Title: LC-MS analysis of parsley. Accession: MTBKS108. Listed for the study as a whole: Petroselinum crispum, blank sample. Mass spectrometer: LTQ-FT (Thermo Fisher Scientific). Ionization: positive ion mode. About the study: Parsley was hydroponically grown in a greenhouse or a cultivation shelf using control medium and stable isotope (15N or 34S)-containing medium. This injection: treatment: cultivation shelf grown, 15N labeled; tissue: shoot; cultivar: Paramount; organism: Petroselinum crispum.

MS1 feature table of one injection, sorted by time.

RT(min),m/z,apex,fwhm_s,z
93.81,565.4071,7.9e4,18,1
93.81,651.4295,4.4e4,28,1
93.86,601.4281,1.3e5,23,1
93.86,599.4123,1.2e5,38,1
93.86,615.4081,2.8e4,33,1
93.86,581.4023,2.1e4,23,1
93.86,633.4188,2.0e4,46,-
93.94,673.3910,3.3e4,38,-
93.94,684.4361,2.3e4,33,1
93.94,657.4166,1.9e4,33,1
94.02,351.1604,2.4e4,20,1
94.06,407.1142,1.9e4,17,1
94.11,423.2758,1.1e5,23,1
94.11,469.3179,7.1e4,20,1
94.11,507.2741,6.4e4,20,1
94.11,405.2652,4.0e4,20,1
94.11,491.3004,1.6e4,17,1
94.27,190.0504,2.3e4,20,1
94.31,889.3927,1.6e4,18,1
94.61,663.4150,5.7e4,31,1
94.61,695.5034,3.2e4,397,-
94.66,645.4035,8.3e4,33,1
94.70,217.0502,1.6e4,21,-
94.74,703.4067,6.8e4,36,1
94.74,501.3597,5.7e4,34,1
94.87,327.2724,7.9e4,23,-
95.09,327.2725,7.9e4,21,-
95.13,657.4165,1.9e4,21,1
95.17,673.3908,4.4e4,31,1
95.26,600.4163,3.9e4,64,-
95.26,634.4262,1.6e4,31,-
95.34,402.2657,3.0e4,23,1
95.34,693.4251,2.2e4,18,1
95.34,556.4451,2.0e4,33,-
95.39,409.1791,9.4e4,20,1
95.39,710.4516,7.7e4,20,1
95.39,731.3816,5.2e4,18,1
95.39,531.3711,1.7e4,15,1
95.47,686.4520,1.6e4,18,1
95.51,383.2597,3.3e4,23,1
95.64,601.4280,1.2e5,28,1
95.68,565.4071,5.7e4,28,1
95.68,604.3518,3.1e4,18,1
96.23,461.2921,1.5e4,23,1
96.28,698.4510,1.1e5,31,1
96.28,719.3814,6.9e4,28,1
96.28,499.2481,1.7e4,21,1
96.41,326.2127,1.8e4,21,1
96.58,500.3603,5.7e4,19,1
96.58,521.2898,3.2e4,19,1
96.63,423.2759,2.8e4,19,1
96.85,1076.8792,9.8e4,23,3
96.85,1076.5476,2.2e4,24,-
96.85,731.3801,1.6e4,18,1
96.89,483.3229,2.8e4,40,-
96.89,710.4504,2.7e4,18,1
96.94,818.5454,2.6e4,21,1
97.11,327.2723,8.7e4,117,-
97.33,864.5319,8.0e4,18,1
97.33,885.4612,2.6e4,16,1
97.33,847.5057,2.1e4,18,1
97.38,327.2724,8.7e4,26,-
97.68,403.2344,7.0e4,21,1
97.68,441.1906,2.6e4,16,1
97.68,425.2166,1.4e4,16,1
97.72,369.1267,1.6e4,18,1
97.76,327.2726,8.3e4,42,-
97.76,796.5263,3.0e4,36,1
97.76,817.4563,1.7e4,36,1
97.85,803.3900,1.1e5,21,1
97.90,864.5328,7.5e4,18,1
97.90,885.4622,3.3e4,16,1
98.02,325.2880,1.7e4,18,1
98.20,409.2754,9.5e4,26,1
98.20,565.4077,3.1e4,26,1
98.24,583.4182,3.7e4,31,1
98.28,601.4259,5.4e4,18,1
98.33,282.2803,2.4e4,10,-
98.41,489.2297,6.3e4,15,1
98.41,520.2725,4.0e4,18,1
98.41,527.1865,2.6e4,15,1
98.50,282.2802,3.6e4,10,-
98.71,614.4880,2.3e4,33,1
98.71,597.4616,1.4e4,38,1
98.83,639.4066,5.0e4,58,1
98.83,656.3846,4.3e4,61,1
98.88,618.4268,1.2e5,54,1
98.92,700.4692,2.5e4,32,1
98.92,620.3843,1.6e4,19,1
99.00,943.5285,3.8e4,22,1
99.08,820.5648,3.6e4,19,1
99.12,299.2020,2.3e4,27,-
99.12,615.3878,1.9e4,36,1
99.12,615.3921,1.8e4,43,1
99.16,425.2923,3.3e4,17,1
99.16,631.4044,2.8e4,31,-
99.16,488.3616,2.7e4,17,1
99.16,463.1338,1.9e4,22,1
99.20,671.3755,1.2e5,43,1
99.20,445.1225,8.1e4,24,1
99.20,597.3986,1.7e4,43,-
99.24,655.4010,4.9e4,29,1
99.36,655.3812,1.3e5,66,-
99.40,632.4101,1.6e4,34,-
99.44,282.2803,4.8e4,34,-
99.44,598.4060,1.5e4,12,-
99.52,548.3617,3.6e4,15,1
99.60,794.5107,1.2e5,20,1
99.64,815.4420,3.7e4,17,1
99.68,903.5337,7.8e4,22,-
99.68,940.5776,5.6e4,20,1
99.68,943.5288,1.6e4,22,1
99.72,327.2730,2.6e4,123,-
99.97,602.4285,2.6e4,22,-
100.01,282.2803,5.2e4,17,1
100.01,653.5767,3.5e4,56,-
100.01,565.4081,1.9e4,30,1
100.05,328.2862,1.7e4,20,-
100.09,970.6192,9.2e4,23,1
100.09,611.4712,4.7e4,25,1
100.09,773.5273,2.0e4,25,1
100.13,991.5492,5.3e4,18,1
100.17,328.2861,2.6e4,19,1
100.22,940.5790,2.6e4,10,-
100.30,720.5112,2.5e4,15,1
100.34,717.5299,2.4e4,94,-
100.38,617.4232,8.3e4,12,-
100.38,602.4325,5.5e4,12,1
100.38,747.4144,4.2e4,18,1
100.38,546.6006,3.3e4,188,-
100.42,726.4839,1.3e5,18,1
100.42,671.3753,8.4e4,31,1
100.42,367.2651,1.7e4,12,1
100.45,815.4413,1.2e5,12,1
100.45,655.4021,2.3e4,23,-
100.49,299.2019,2.0e4,21,2
100.53,617.4158,4.9e4,21,-
100.53,818.5481,2.7e4,12,1
100.57,651.1604,7.6e4,86,1
100.57,584.4221,3.3e4,19,-
100.61,344.3174,6.4e4,14,1
100.73,735.5403,1.6e4,57,1
100.73,738.4859,1.4e4,16,1
100.76,407.2811,1.1e5,12,1
100.76,445.2375,5.2e4,12,1
100.76,438.3238,2.8e4,12,1
100.76,424.3083,2.7e4,12,1
100.92,635.4357,2.4e4,12,1
100.92,796.5285,2.1e4,16,1
100.92,913.7211,1.6e4,12,1
100.96,618.4106,3.1e4,16,-
100.96,633.4198,2.6e4,16,-
101.00,672.5306,6.8e4,21,1
101.00,968.6063,2.7e4,16,1
101.03,655.5043,4.5e4,18,1
101.07,631.1179,6.9e4,26,1
101.07,526.4348,2.7e4,16,1
101.07,968.6027,1.9e4,21,1
101.11,624.2045,3.9e4,19,1
101.11,205.1958,2.0e4,14,1
101.15,592.5518,9.2e4,12,1
101.15,280.2646,5.9e4,14,1
101.19,482.4082,3.3e4,16,1
101.27,794.5111,9.2e4,9,1
101.27,815.4421,3.1e4,12,1
101.31,801.4610,1.3e5,9,1
101.31,583.4389,1.3e5,12,1
101.31,627.2426,2.9e4,12,1
101.34,375.2700,6.0e4,11,1
101.42,203.1801,3.7e4,14,1
101.42,937.8709,3.6e4,14,1
101.46,653.5760,1.2e5,18,1
101.50,639.5602,2.9e4,39,1
101.53,336.3274,1.2e5,16,1
101.53,796.5272,3.9e4,11,1
101.57,583.4183,6.9e4,16,1
101.57,581.4025,2.2e4,16,1
101.61,616.4157,6.3e4,19,-
101.65,393.2806,6.0e4,14,1
101.69,585.4548,4.4e4,14,1
101.69,1109.5776,3.6e4,14,1
101.77,482.4082,3.0e4,15,-
101.81,890.5715,4.9e4,10,1
101.81,911.5042,1.8e4,10,1
101.89,765.4410,6.5e4,12,1
101.89,727.4841,3.0e4,12,1
101.94,785.4888,2.4e4,14,1
101.98,438.3816,1.5e4,17,1
102.18,617.4235,1.3e5,31,-
102.18,761.4895,1.1e5,14,1
102.18,599.4315,2.1e4,12,1
102.18,792.5328,1.6e4,14,1
102.21,783.4723,3.2e4,12,1
102.21,599.4345,2.5e4,12,1
102.29,849.5232,2.1e4,14,1
102.29,751.5363,1.5e4,12,1
102.33,887.4788,1.0e5,22,1
102.33,553.2987,4.4e4,12,1
102.33,602.4315,1.8e4,22,-
102.42,418.2888,1.3e5,14,1
102.42,483.2561,2.1e4,12,1
102.46,435.2919,2.5e4,12,1
102.50,713.5469,2.2e4,22,1
102.50,610.2508,2.0e4,10,-
102.54,730.5733,9.3e4,22,1
102.54,970.6194,5.8e4,14,1
102.54,991.5511,1.7e4,14,1
102.58,581.4239,3.0e4,12,1
102.62,459.3855,8.1e4,14,1
102.62,761.4896,6.0e4,12,1
102.62,352.3227,4.7e4,17,1
102.62,441.3750,4.4e4,12,1
102.62,783.4719,2.7e4,12,1
102.62,792.5327,1.7e4,12,1
102.66,554.1794,7.3e4,14,1
102.66,575.1090,4.8e4,12,1
102.66,519.1419,4.1e4,12,1
102.70,602.4362,4.8e4,10,1
102.78,529.2745,1.3e5,10,1
102.78,513.3005,9.2e4,12,1
102.78,473.3076,5.4e4,10,1
102.78,536.3767,5.2e4,10,1
102.82,339.2546,1.8e4,10,-
102.86,555.3139,7.3e4,10,1
102.94,485.2714,5.1e4,12,1
102.94,566.2601,4.5e4,12,-
102.94,941.4919,1.8e4,17,1
102.94,457.3703,1.5e4,12,1
103.02,554.4084,1.4e4,10,1
103.06,705.1385,1.4e4,22,1
103.10,684.2084,7.8e4,36,1
103.10,698.2241,5.4e4,24,1
103.10,602.4358,1.5e4,17,1
103.25,1256.8321,1.7e4,18,1
103.29,1271.8084,4.2e4,11,1
103.29,451.2880,2.5e4,16,1
103.33,631.4074,4.0e4,30,-
103.33,1255.8380,2.8e4,18,1
103.37,600.3976,6.7e4,18,1
103.37,746.5313,3.7e4,13,1
103.37,657.3803,1.6e4,18,1
103.37,767.4615,1.5e4,19,1
103.51,649.4194,6.2e4,40,1
103.55,599.4260,1.1e5,32,-
103.55,645.4248,2.9e4,15,-
103.55,781.5428,2.7e4,27,-
103.55,802.4719,2.0e4,23,1
103.55,420.3064,1.9e4,23,-
103.55,599.4373,1.8e4,25,1
103.55,119.8852,1.7e4,23,-
103.55,662.4234,1.5e4,29,1
103.58,599.4248,8.5e4,28,-
103.61,634.4270,2.4e4,54,-
103.65,613.2675,2.1e4,11,1
103.65,794.5552,1.6e4,23,-
103.68,780.5389,8.5e4,27,-
103.68,801.4688,6.4e4,23,-
103.72,639.4107,9.6e4,11,-
103.72,633.4228,8.2e4,58,-
103.72,648.4720,3.3e4,11,1
103.72,632.4140,1.7e4,36,-
103.79,661.4196,5.1e4,38,-
103.79,615.3911,1.8e4,28,-
103.79,643.4094,1.7e4,36,-
103.82,599.4458,2.0e4,34,1
103.82,599.2435,1.6e4,21,3
103.82,299.9612,1.5e4,34,2
103.86,597.4032,4.6e4,17,-
103.86,598.4069,3.1e4,10,-
103.86,119.8853,2.8e4,17,-
103.86,595.0402,1.9e4,12,1
103.86,603.8432,1.7e4,12,-
103.89,617.4171,2.7e4,19,-
103.93,599.4493,1.7e4,36,1
104.07,788.6195,1.1e5,20,1
104.11,527.3177,1.0e5,11,1
104.15,581.4034,9.9e4,37,1
104.15,393.2450,3.6e4,11,1
104.15,411.2559,1.7e4,11,1
104.26,954.6275,4.5e4,16,1
104.26,747.5119,3.7e4,16,1
104.26,993.6390,2.7e4,16,1
104.26,567.4456,1.7e4,16,1
104.30,979.6234,3.5e4,23,1
104.34,256.2647,1.5e4,14,-
104.41,435.2919,1.1e5,19,1
104.41,931.5486,9.2e4,28,1
104.41,566.4112,6.7e4,19,1
104.45,649.4160,2.7e4,16,-
104.53,655.3820,3.8e4,14,1
104.53,639.4070,1.4e4,14,1
104.65,585.4288,3.9e4,12,-
104.69,282.2805,2.5e4,7,-
104.69,538.3927,2.4e4,12,1
104.74,666.6085,1.9e4,35,1
104.74,653.5767,1.4e4,32,1
104.82,594.5679,4.6e4,15,1
104.86,282.2801,1.1e5,13,1
104.86,546.6007,2.6e4,38,-
104.94,850.2582,7.9e4,15,1
104.99,557.4235,4.0e4,13,-
105.17,651.1545,8.2e4,12,1
